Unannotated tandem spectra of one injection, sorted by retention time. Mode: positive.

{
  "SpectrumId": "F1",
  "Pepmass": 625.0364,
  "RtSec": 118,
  "peaks": [[622.0285,100],[623.0319,19],[540.0067,12],[477.9890,4],[558.0156,4],[393.9710,3],[475.9954,3],[455.9892,2],[541.0084,2]]
}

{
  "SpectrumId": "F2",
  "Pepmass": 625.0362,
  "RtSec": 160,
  "peaks": [[622.0287,100],[623.0317,19],[540.0062,13],[477.9893,4],[558.0172,4],[393.9714,3],[475.9932,3]]
}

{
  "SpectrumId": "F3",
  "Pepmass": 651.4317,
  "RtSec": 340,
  "peaks": [[651.4310,100],[237.1103,7],[351.1800,5],[205.0460,5],[247.0695,5]]
}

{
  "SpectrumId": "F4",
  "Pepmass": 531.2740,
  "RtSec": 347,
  "peaks": [[119.0858,100],[437.1930,22],[133.0653,14],[120.0902,9],[123.0436,8],[135.0787,6],[263.1279,5],[251.0764,4],[438.2069,4]]
}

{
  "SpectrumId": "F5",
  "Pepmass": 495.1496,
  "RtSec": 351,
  "peaks": [[437.1948,100],[438.1991,30],[124.9942,10],[143.0041,7],[137.0565,7],[195.1064,6]]
}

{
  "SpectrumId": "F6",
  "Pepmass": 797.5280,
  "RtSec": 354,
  "peaks": [[437.1930,100],[797.5239,80],[438.1967,31],[385.1805,11],[383.1632,7],[181.0864,6],[311.1479,5],[383.1229,5]]
}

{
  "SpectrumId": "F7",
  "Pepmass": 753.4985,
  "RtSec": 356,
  "peaks": [[753.4982,100],[437.1924,37],[438.1931,11],[267.1290,4],[337.1573,4]]
}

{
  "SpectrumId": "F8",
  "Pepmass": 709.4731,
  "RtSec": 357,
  "peaks": [[709.4725,100],[437.1912,13],[295.1609,4],[393.1886,4]]
}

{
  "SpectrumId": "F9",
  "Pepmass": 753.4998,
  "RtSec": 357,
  "peaks": [[753.4957,100],[437.1944,28],[237.1141,4]]
}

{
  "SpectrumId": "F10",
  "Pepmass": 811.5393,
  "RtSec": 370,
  "peaks": [[811.5402,100],[237.1176,5]]
}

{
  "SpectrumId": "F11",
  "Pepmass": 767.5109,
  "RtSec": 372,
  "peaks": [[767.5136,100],[767.3679,3]]
}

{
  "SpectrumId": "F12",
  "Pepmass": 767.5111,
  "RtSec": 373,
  "peaks": [[767.5140,100],[157.0164,3],[194.1293,3]]
}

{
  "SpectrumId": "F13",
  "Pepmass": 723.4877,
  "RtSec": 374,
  "peaks": [[723.4862,100],[299.1477,4],[123.0431,4]]
}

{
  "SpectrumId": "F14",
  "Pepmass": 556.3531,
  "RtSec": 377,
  "peaks": [[556.3499,100],[181.0806,8],[123.0401,7],[351.1776,6],[239.0905,6],[137.0572,6],[311.1413,5],[209.0797,5],[309.1803,5]]
}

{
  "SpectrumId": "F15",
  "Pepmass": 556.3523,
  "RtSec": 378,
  "peaks": [[556.3476,100],[137.0569,12],[295.1476,7],[237.1113,6],[117.0912,6],[235.1260,6],[553.8344,6],[169.0858,6],[407.1862,5],[123.0425,5]]
}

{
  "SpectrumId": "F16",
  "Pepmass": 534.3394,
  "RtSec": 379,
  "peaks": [[534.3374,100],[245.0680,7],[137.0578,6],[531.8220,5],[281.1911,5],[165.0542,5]]
}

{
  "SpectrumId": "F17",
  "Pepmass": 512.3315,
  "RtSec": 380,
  "peaks": [[237.1097,100],[209.0773,71],[509.8105,60],[181.0800,59]]
}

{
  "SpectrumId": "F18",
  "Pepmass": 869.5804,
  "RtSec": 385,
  "peaks": [[869.5815,100],[296.1554,5]]
}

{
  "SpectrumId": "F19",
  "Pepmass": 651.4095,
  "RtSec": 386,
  "peaks": [[651.4109,100],[293.1322,6],[253.1126,5],[319.1472,4],[323.1442,4],[649.3741,4]]
}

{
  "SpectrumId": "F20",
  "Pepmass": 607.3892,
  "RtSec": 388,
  "peaks": [[607.3851,100],[505.9381,8],[145.1225,6],[123.0424,4],[197.0778,4],[605.2673,4]]
}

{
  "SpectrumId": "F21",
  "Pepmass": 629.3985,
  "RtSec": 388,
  "peaks": [[629.3987,100],[237.1128,8],[209.0790,7],[159.1396,7],[211.0841,6],[179.1059,6],[253.1127,6],[626.3187,6],[133.0851,5]]
}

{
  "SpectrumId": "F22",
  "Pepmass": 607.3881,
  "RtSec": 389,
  "peaks": [[607.3870,100],[401.2609,4],[181.0804,4],[145.1254,4],[151.0739,4],[207.1344,3]]
}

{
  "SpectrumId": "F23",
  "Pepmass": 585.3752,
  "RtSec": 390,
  "peaks": [[585.3709,100],[133.0839,4],[193.0833,3],[221.1126,3],[181.0817,3],[137.0569,3],[558.0110,3]]
}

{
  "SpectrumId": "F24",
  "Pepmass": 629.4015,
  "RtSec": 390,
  "peaks": [[629.3992,100],[197.0779,9],[357.1442,6],[123.0386,6],[269.1360,5],[335.2007,5]]
}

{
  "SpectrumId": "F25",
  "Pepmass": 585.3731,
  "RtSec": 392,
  "peaks": [[585.3701,100],[237.1084,6],[558.0074,4],[265.1388,4],[133.0914,3],[181.0851,3],[89.0613,3],[241.0346,3],[324.1522,3]]
}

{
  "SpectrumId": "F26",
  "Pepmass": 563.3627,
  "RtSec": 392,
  "peaks": [[563.3592,100],[101.1000,4],[357.1436,4],[89.0597,3],[462.2768,3],[560.3468,3]]
}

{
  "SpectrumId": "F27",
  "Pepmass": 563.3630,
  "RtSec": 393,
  "peaks": [[563.3578,100],[159.1364,4],[89.0603,3]]
}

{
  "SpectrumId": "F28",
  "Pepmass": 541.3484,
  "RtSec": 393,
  "peaks": [[541.3461,100],[132.9902,5],[181.0821,5],[325.1547,5],[381.1786,4]]
}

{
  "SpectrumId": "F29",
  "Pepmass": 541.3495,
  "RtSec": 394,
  "peaks": [[541.3461,100],[539.2814,8],[209.0775,7],[177.1101,5],[80.9491,4],[466.2487,4],[159.1376,4],[156.0122,4],[293.1351,4]]
}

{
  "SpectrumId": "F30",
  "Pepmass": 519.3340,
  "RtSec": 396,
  "peaks": [[519.3322,100],[133.0860,10],[113.0614,6],[103.0766,5]]
}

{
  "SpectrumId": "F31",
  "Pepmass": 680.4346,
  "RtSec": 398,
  "peaks": [[680.4311,100],[295.1585,6],[145.1255,5],[383.1567,5]]
}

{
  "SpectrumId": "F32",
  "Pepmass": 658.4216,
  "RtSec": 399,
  "peaks": [[658.4156,100],[209.0753,8],[181.0853,5],[255.1249,4],[89.0601,4]]
}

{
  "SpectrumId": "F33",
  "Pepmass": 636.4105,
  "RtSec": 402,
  "peaks": [[636.4050,100],[89.0636,8],[633.3812,7],[421.2269,6],[219.0975,4],[80.0538,4],[177.1138,3],[365.1924,3]]
}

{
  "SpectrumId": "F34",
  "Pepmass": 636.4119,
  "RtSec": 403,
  "peaks": [[237.1086,100]]
}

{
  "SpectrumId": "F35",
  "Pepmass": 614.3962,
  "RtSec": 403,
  "peaks": [[614.3914,100],[611.3760,6],[89.0645,5],[237.1076,4],[133.0867,4],[221.0837,3]]
}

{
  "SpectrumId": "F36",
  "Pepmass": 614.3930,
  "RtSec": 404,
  "peaks": [[614.3922,100],[179.0700,7],[133.0853,5],[295.1484,5],[123.0396,5],[89.0601,4],[612.3818,4],[237.1076,4],[295.1191,4],[195.0980,4]]
}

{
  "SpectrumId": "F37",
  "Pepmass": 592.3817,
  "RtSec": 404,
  "peaks": [[592.3801,100],[421.2395,4],[80.9497,4],[133.0857,3],[155.0718,3],[103.0766,3],[179.0659,3]]
}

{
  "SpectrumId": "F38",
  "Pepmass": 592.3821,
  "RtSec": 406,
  "peaks": [[592.3819,100],[123.0843,5],[89.0595,4],[133.0853,4],[351.1790,3],[417.2652,3],[465.2465,3],[190.8494,3]]
}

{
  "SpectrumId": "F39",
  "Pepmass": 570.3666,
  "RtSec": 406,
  "peaks": [[570.3641,100],[105.0693,5],[123.0796,5],[137.0585,5],[197.0786,4],[179.0622,4],[309.1653,4],[159.1395,4],[193.0819,4],[111.0811,4]]
}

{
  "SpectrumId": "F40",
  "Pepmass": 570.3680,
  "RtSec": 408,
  "peaks": [[570.3666,100],[123.0815,4],[133.0855,3],[158.0948,3],[89.0609,3],[265.1072,3],[123.0385,3],[137.0571,3]]
}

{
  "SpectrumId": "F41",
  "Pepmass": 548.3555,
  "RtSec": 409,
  "peaks": [[548.3536,100],[89.0600,9],[123.0423,7],[545.3420,6],[372.1750,5],[371.1627,4],[237.1149,4],[245.0771,4],[283.1132,4],[101.0976,4],[225.1068,4]]
}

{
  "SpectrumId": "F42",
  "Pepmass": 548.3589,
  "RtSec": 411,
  "peaks": [[548.3532,100],[279.1122,5],[323.1481,5],[123.0422,5],[89.0620,5]]
}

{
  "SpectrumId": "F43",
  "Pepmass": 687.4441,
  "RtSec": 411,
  "peaks": [[687.4401,100],[684.4340,5],[133.0848,5],[323.1409,4]]
}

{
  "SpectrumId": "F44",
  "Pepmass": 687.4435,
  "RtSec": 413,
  "peaks": [[687.4400,100],[181.0844,6],[385.1848,6],[137.0606,5],[101.0635,5],[133.0872,4],[684.4378,4]]
}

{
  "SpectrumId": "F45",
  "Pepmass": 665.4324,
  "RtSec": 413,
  "peaks": [[665.4256,100],[179.0683,4]]
}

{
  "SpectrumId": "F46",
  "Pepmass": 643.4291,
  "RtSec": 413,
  "peaks": [[641.4133,100],[89.0611,95],[123.0810,75],[251.0915,46],[341.2916,44]]
}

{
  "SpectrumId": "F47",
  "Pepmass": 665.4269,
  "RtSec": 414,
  "peaks": [[665.4276,100],[663.4256,7],[461.2723,7],[291.1527,6],[255.1171,6]]
}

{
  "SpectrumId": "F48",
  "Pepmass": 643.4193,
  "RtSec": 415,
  "peaks": [[643.4125,100],[123.0439,7],[101.0588,6],[147.1054,4],[413.2188,4],[89.0600,4],[284.1214,4],[641.7353,4],[303.0507,3]]
}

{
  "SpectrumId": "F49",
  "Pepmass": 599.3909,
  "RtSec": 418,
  "peaks": [[599.3860,100],[181.0837,8],[123.0446,8],[371.1656,7],[101.0988,7],[89.0616,6],[145.1267,5],[103.0761,5],[479.2491,5]]
}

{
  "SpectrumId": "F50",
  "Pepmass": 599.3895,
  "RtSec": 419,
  "peaks": [[599.3851,100],[159.1365,9],[181.0828,6],[295.1529,6],[253.1091,6],[123.0417,5],[233.1542,5],[133.0904,5],[389.2389,5],[89.0619,5],[337.1593,5]]
}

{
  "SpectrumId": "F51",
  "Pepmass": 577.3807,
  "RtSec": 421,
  "peaks": [[577.3726,100],[177.1098,6],[283.1247,5],[237.1084,5],[387.2044,5],[133.0893,5]]
}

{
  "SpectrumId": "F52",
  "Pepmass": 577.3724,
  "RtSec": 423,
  "peaks": [[577.3751,100],[133.0897,5],[139.0794,4]]
}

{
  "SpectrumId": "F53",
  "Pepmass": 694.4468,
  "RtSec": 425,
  "peaks": [[694.4458,100],[137.0559,7],[87.0490,5]]
}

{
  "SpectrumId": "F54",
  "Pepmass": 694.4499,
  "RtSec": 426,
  "peaks": [[694.4456,100],[211.0951,8],[691.4584,7],[369.1911,6]]
}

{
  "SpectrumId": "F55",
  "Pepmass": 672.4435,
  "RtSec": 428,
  "peaks": [[672.4352,100],[133.0874,6],[123.0469,6],[237.1116,6],[209.0778,5],[367.1695,5]]
}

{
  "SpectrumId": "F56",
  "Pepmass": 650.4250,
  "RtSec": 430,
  "peaks": [[650.4207,100],[89.0589,10],[181.0799,8],[437.0418,6],[237.1098,6],[253.0779,5]]
}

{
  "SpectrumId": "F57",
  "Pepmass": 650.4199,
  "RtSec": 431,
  "peaks": [[650.4202,100],[188.9579,6],[97.0658,6],[175.0278,6],[151.0757,5],[309.1610,5]]
}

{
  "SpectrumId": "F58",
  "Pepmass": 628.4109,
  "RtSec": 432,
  "peaks": [[628.4074,100],[625.0406,14],[626.7224,8],[209.0801,8],[123.0416,7],[133.0845,6],[139.0742,6],[255.1209,5],[120.9874,5],[625.3137,5]]
}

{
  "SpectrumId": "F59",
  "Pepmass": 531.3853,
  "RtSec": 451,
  "peaks": [[531.3862,100],[197.0778,6],[125.0242,3],[285.1321,3]]
}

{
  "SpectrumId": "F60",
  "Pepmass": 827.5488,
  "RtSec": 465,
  "peaks": [[827.5464,100],[123.0428,10],[165.0916,8],[381.1970,6]]
}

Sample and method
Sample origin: Ceratotherium simum simum
Acquired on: maXis
Preparation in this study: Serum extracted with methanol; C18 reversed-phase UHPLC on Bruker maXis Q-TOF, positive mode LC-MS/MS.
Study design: Serum metabolomes of three rhinoceros species (black, greater one-horned, southern white) were profiled by untargeted LC-MS/MS. Serum was analysed undigested and after in vitro digestion, with blanks, pools and standards as controls.
Treatment: undigested
Material: serum
Extract: methanol
Dataset: SD Zoo - Rhino serum - 2020
